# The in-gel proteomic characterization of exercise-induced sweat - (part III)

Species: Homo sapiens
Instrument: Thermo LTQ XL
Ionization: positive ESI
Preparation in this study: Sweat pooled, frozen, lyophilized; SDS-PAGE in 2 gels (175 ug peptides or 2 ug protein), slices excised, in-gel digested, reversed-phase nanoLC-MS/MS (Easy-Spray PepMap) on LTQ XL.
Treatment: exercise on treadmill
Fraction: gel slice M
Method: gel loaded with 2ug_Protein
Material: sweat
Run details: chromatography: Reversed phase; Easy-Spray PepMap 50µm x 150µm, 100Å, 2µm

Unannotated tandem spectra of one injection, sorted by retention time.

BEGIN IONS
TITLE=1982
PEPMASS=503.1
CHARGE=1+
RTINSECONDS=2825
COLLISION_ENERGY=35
221.1 6
281.1 100
298.4 6
341.1 10
415.1 25
458.7 4
466.9 7
482.9 4
484.2 7
485.0 23
END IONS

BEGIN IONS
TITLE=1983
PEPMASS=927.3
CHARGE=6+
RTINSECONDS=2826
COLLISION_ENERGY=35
827.5 32
904.0 78
908.9 30
911.5 33
964.7 33
1138.4 29
1144.7 37
1179.7 38
1196.9 63
1201.3 100
END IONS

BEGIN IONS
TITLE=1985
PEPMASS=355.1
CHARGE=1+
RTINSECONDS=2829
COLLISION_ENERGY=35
267.0 100
285.0 18
337.0 5
339.2 4
END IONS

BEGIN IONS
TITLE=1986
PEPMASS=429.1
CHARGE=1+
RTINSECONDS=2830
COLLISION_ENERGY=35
318.9 6
341.0 100
358.7 11
410.6 6
411.2 4
END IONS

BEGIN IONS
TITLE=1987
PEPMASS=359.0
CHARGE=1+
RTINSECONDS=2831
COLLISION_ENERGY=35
137.3 4
267.9 4
269.0 11
270.0 20
271.0 8
327.1 6
340.3 9
341.1 100
341.9 4
359.0 4
END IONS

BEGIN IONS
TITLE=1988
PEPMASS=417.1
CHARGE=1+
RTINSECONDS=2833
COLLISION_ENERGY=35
301.2 27
323.1 18
327.1 78
328.1 48
329.0 100
345.1 43
355.2 27
371.1 36
397.2 17
398.8 80
END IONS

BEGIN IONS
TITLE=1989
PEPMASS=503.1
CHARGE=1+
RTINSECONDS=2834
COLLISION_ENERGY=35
221.1 7
265.1 3
281.1 100
298.4 6
341.1 11
389.0 4
415.1 27
483.3 4
484.5 9
485.2 19
END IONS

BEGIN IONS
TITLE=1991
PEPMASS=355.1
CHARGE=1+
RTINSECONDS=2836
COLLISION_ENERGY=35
267.0 100
285.0 16
337.1 4
339.1 5
END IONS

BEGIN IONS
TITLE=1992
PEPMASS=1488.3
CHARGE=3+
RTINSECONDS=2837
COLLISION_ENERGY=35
1277.5 38
1294.2 48
1303.3 56
1445.6 23
1461.5 34
1470.9 28
1586.2 100
END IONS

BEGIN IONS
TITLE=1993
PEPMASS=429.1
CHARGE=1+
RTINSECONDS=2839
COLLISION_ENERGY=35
318.9 7
341.1 100
358.6 13
410.3 3
411.1 7
END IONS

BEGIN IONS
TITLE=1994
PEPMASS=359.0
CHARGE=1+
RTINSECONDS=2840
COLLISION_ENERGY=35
268.1 4
269.0 8
270.0 15
271.0 4
288.2 3
315.1 3
327.0 13
338.9 5
341.0 100
343.0 3
END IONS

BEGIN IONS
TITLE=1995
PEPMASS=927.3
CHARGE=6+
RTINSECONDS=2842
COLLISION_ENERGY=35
780.2 41
858.7 40
862.2 36
882.6 41
900.3 100
968.5 76
972.9 38
996.8 44
1197.4 46
1201.5 50
END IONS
